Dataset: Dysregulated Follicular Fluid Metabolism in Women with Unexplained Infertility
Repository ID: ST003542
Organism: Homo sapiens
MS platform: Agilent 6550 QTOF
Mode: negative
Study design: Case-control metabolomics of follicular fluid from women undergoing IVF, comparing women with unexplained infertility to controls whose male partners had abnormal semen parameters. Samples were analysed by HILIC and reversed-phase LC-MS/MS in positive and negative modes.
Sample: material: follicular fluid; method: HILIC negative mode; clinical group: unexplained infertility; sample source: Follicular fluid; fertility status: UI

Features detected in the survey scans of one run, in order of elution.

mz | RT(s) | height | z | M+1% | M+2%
198.9511 | 120 | 5.1e2 | - | - | -
263.8493 | 120 | 5.0e2 | - | - | -
146.9617 | 120 | 4.9e2 | - | - | -
214.0762 | 121 | 9.5e2 | - | - | -
604.1215 | 121 | 8.6e2 | - | - | -
219.0092 | 121 | 7.4e2 | - | - | -
263.8839 | 121 | 7.2e2 | - | - | -
268.9907 | 121 | 5.1e2 | - | - | -
303.0516 | 121 | 4.7e2 | - | - | -
237.9343 | 121 | 4.7e2 | - | - | -
483.0187 | 122 | 7.1e2 | - | - | -
436.1116 | 122 | 7.1e2 | - | - | -
126.9020 | 122 | 5.8e2 | - | - | -
258.9616 | 122 | 5.5e2 | - | - | -
228.9914 | 122 | 5.2e2 | - | - | -
317.8299 | 122 | 5.0e2 | - | - | -
300.9904 | 122 | 4.9e2 | - | - | -
263.8808 | 122 | 4.6e2 | - | - | -
318.9816 | 122 | 3.8e2 | - | - | -
357.0487 | 122 | 3.3e2 | - | - | -
582.1197 | 122 | 3.1e2 | - | - | -
208.9832 | 123 | 7.8e2 | - | - | -
255.2327 | 123 | 6.4e2 | - | - | -
127.0025 | 123 | 4.2e2 | - | - | -
132.8853 | 125 | 7.7e2 | - | - | -
173.1038 | 125 | 5.1e2 | - | - | -
152.9782 | 126 | 5.8e2 | - | - | -
217.8672 | 126 | 5.1e2 | - | - | -
216.9924 | 126 | 2.9e2 | - | - | -
338.9875 | 126 | 2.8e2 | - | - | -
409.6579 | 127 | 3.1e2 | - | - | -
256.9524 | 128 | 7.0e2 | - | - | -
137.0235 | 128 | 7.0e2 | - | - | -
190.9726 | 128 | 4.3e2 | - | - | -
315.8336 | 129 | 5.5e2 | - | - | -
246.0959 | 129 | 4.4e2 | - | - | -
296.9993 | 129 | 3.8e2 | - | - | -
143.8672 | 130 | 8.0e2 | - | - | -
208.0440 | 130 | 3.7e2 | - | - | -
210.9492 | 131 | 1.0e3 | - | - | -
173.8295 | 131 | 3.9e2 | - | - | -
379.0709 | 131 | 3.0e2 | - | - | -
146.0452 | 132 | 9.1e2 | - | - | -
366.0574 | 132 | 5.4e2 | - | - | -
176.0431 | 132 | 5.0e2 | - | - | -
186.8667 | 133 | 6.6e2 | - | - | -
249.0382 | 133 | 4.1e2 | - | - | -
186.0550 | 133 | 4.0e2 | - | - | -
256.9848 | 133 | 3.2e2 | - | - | -
230.9564 | 134 | 7.6e2 | - | - | -
150.8875 | 134 | 5.3e2 | - | - | -
119.9139 | 134 | 3.9e2 | - | - | -
206.9380 | 134 | 3.6e2 | - | - | -
117.0547 | 136 | 6.4e2 | - | - | -
148.9472 | 136 | 5.6e2 | - | - | -
216.9278 | 136 | 3.5e2 | - | - | -
228.8519 | 137 | 9.1e2 | - | - | -
126.8808 | 137 | 4.4e2 | - | - | -
228.9588 | 138 | 7.4e2 | - | - | -
251.0684 | 138 | 7.3e2 | - | - | -
156.9550 | 138 | 4.5e2 | - | - | -
217.8524 | 139 | 7.5e2 | - | - | -
186.8713 | 139 | 6.9e2 | - | - | -
239.0858 | 139 | 4.7e2 | - | - | -
415.6482 | 140 | 4.2e2 | - | - | -
274.9775 | 140 | 3.2e2 | - | - | -
135.9015 | 141 | 8.0e2 | - | - | -
171.8290 | 141 | 5.9e2 | - | - | -
482.0231 | 141 | 4.1e2 | - | - | -
228.9603 | 142 | 8.4e2 | - | - | -
152.9767 | 142 | 6.8e2 | - | - | -
118.0508 | 142 | 5.7e2 | - | - | -
220.8463 | 143 | 7.9e2 | - | - | -
129.8928 | 143 | 4.0e2 | - | - | -
134.9892 | 143 | 3.9e2 | - | - | -
136.9166 | 144 | 6.5e2 | - | - | -
255.2299 | 144 | 5.1e2 | - | - | -
113.0232 | 144 | 3.6e2 | - | - | -
558.1769 | 145 | 1.0e3 | - | - | -
132.8853 | 145 | 8.5e2 | - | - | -
275.0865 | 145 | 6.8e2 | - | - | -
279.8566 | 145 | 6.5e2 | - | - | -
320.0516 | 145 | 4.3e2 | - | - | -
409.6575 | 145 | 3.2e2 | - | - | -
143.8868 | 146 | 1.0e3 | - | - | -
182.9541 | 146 | 6.9e2 | - | - | -
121.0293 | 146 | 6.8e2 | - | - | -
285.0711 | 146 | 5.6e2 | - | - | -
268.7987 | 146 | 3.5e2 | - | - | -
102.9562 | 146 | 3.4e2 | - | - | -
181.8982 | 148 | 7.8e2 | - | - | -
229.8737 | 148 | 7.1e2 | - | - | -
217.8657 | 148 | 4.7e2 | - | - | -
253.8279 | 148 | 3.9e2 | - | - | -
150.0025 | 148 | 3.2e2 | - | - | -
216.9269 | 149 | 3.3e2 | - | - | -
143.8657 | 150 | 6.1e2 | - | - | -
185.8766 | 150 | 5.5e2 | - | - | -
137.0243 | 150 | 4.6e2 | - | - | -
246.9267 | 151 | 5.4e2 | - | - | -
256.8191 | 151 | 3.9e2 | - | - | -
145.0631 | 151 | 3.4e2 | - | - | -
172.8899 | 151 | 3.3e2 | - | - | -
210.8421 | 151 | 3.2e2 | - | - | -
538.9788 | 151 | 2.6e2 | - | - | -
174.8257 | 152 | 9.1e2 | - | - | -
110.9081 | 152 | 7.0e2 | - | - | -
263.8493 | 152 | 5.3e2 | - | - | -
312.8819 | 152 | 4.3e2 | - | - | -
138.9192 | 153 | 9.3e2 | - | - | -
116.9950 | 153 | 3.8e2 | - | - | -
146.0240 | 153 | 3.5e2 | - | - | -
123.0090 | 153 | 3.3e2 | - | - | -
317.8303 | 154 | 5.0e2 | - | - | -
279.8576 | 154 | 5.0e2 | - | - | -
314.8802 | 154 | 3.0e2 | - | - | -
239.0845 | 155 | 4.6e2 | - | - | -
122.0251 | 155 | 2.7e2 | - | - | -
275.0885 | 156 | 1.1e3 | - | - | -
112.9066 | 156 | 3.7e2 | - | - | -
170.8930 | 157 | 8.7e2 | - | - | -
411.6534 | 157 | 8.6e2 | - | - | -
319.0571 | 157 | 7.8e2 | - | - | -
180.9718 | 157 | 7.6e2 | - | - | -
186.8716 | 157 | 7.4e2 | - | - | -
263.8526 | 157 | 4.9e2 | - | - | -
126.9037 | 157 | 3.6e2 | - | - | -
494.1138 | 157 | 3.2e2 | - | - | -
158.9547 | 158 | 3.8e2 | - | - | -
184.9495 | 160 | 8.1e2 | - | - | -
202.8025 | 160 | 6.7e2 | - | - | -
200.9206 | 160 | 5.3e2 | - | - | -
182.9518 | 161 | 5.3e2 | - | - | -
188.8601 | 161 | 5.0e2 | - | - | -
238.0941 | 162 | 5.9e2 | - | - | -
424.0564 | 162 | 5.7e2 | - | - | -
176.8259 | 162 | 3.8e2 | - | - | -
220.9295 | 162 | 3.0e2 | - | - | -
215.8673 | 163 | 8.1e2 | - | - | -
186.8669 | 163 | 5.9e2 | - | - | -
262.7838 | 163 | 5.4e2 | - | - | -
303.0531 | 163 | 4.6e2 | - | - | -
162.0165 | 164 | 5.4e2 | - | - | -
176.0434 | 164 | 5.1e2 | - | - | -
183.9136 | 164 | 4.6e2 | - | - | -
150.8603 | 165 | 5.6e2 | - | - | -
306.9390 | 165 | 4.8e2 | - | - | -
248.9750 | 165 | 3.4e2 | - | - | -
131.8902 | 165 | 2.6e2 | - | - | -
447.0613 | 166 | 5.2e2 | - | - | -
521.0378 | 166 | 3.6e2 | - | - | -
185.8793 | 167 | 5.6e2 | - | - | -
150.8870 | 167 | 4.4e2 | - | - | -
258.8202 | 167 | 4.2e2 | - | - | -
267.8490 | 167 | 3.8e2 | - | - | -
154.9735 | 168 | 5.0e2 | - | - | -
216.9281 | 168 | 4.1e2 | - | - | -
170.9458 | 169 | 7.6e2 | - | - | -
230.8490 | 169 | 7.3e2 | - | - | -
151.9195 | 169 | 4.7e2 | - | - | -
268.8017 | 169 | 4.0e2 | - | - | -
220.9848 | 169 | 3.7e2 | - | - | -
218.9290 | 169 | 3.5e2 | - | - | -
170.8932 | 170 | 1.1e3 | - | - | -
186.8712 | 170 | 7.4e2 | - | - | -
297.0484 | 170 | 5.3e2 | - | - | -
132.8852 | 172 | 8.0e2 | - | - | -
279.8579 | 172 | 4.8e2 | - | - | -
409.6576 | 172 | 3.4e2 | - | - | -
140.9179 | 173 | 8.4e2 | - | - | -
610.0597 | 173 | 5.8e2 | - | - | -
190.9751 | 173 | 2.7e2 | - | - | -
208.0451 | 174 | 5.7e2 | - | - | -
165.8379 | 174 | 5.5e2 | - | - | -
264.7814 | 174 | 4.5e2 | - | - | -
146.9381 | 174 | 3.5e2 | - | - | -
146.0453 | 174 | 2.6e2 | - | - | -
208.8672 | 176 | 6.6e2 | - | - | -
239.9034 | 176 | 3.2e2 | - | - | -
256.7713 | 176 | 2.8e2 | - | - | -
413.6500 | 177 | 6.2e2 | - | - | -
188.8604 | 177 | 5.7e2 | - | - | -
170.9881 | 177 | 4.8e2 | - | - | -
127.0039 | 177 | 4.1e2 | - | - | -
264.9923 | 178 | 6.2e2 | - | - | -
126.9035 | 178 | 3.1e2 | - | - | -
174.8279 | 179 | 9.8e2 | - | - | -
171.0197 | 179 | 5.4e2 | - | - | -
185.8768 | 179 | 4.4e2 | - | - | -
134.8931 | 179 | 4.2e2 | - | - | -
119.9141 | 179 | 3.0e2 | - | - | -
379.0725 | 179 | 2.7e2 | - | - | -
150.9474 | 180 | 4.6e2 | - | - | -
172.8906 | 180 | 3.9e2 | - | - | -
196.9433 | 181 | 6.8e2 | - | - | -
249.0380 | 181 | 4.8e2 | - | - | -
265.8499 | 183 | 7.1e2 | - | - | -
266.8037 | 183 | 4.0e2 | - | - | -
116.9937 | 183 | 2.9e2 | - | - | -
180.9745 | 184 | 9.4e2 | - | - | -
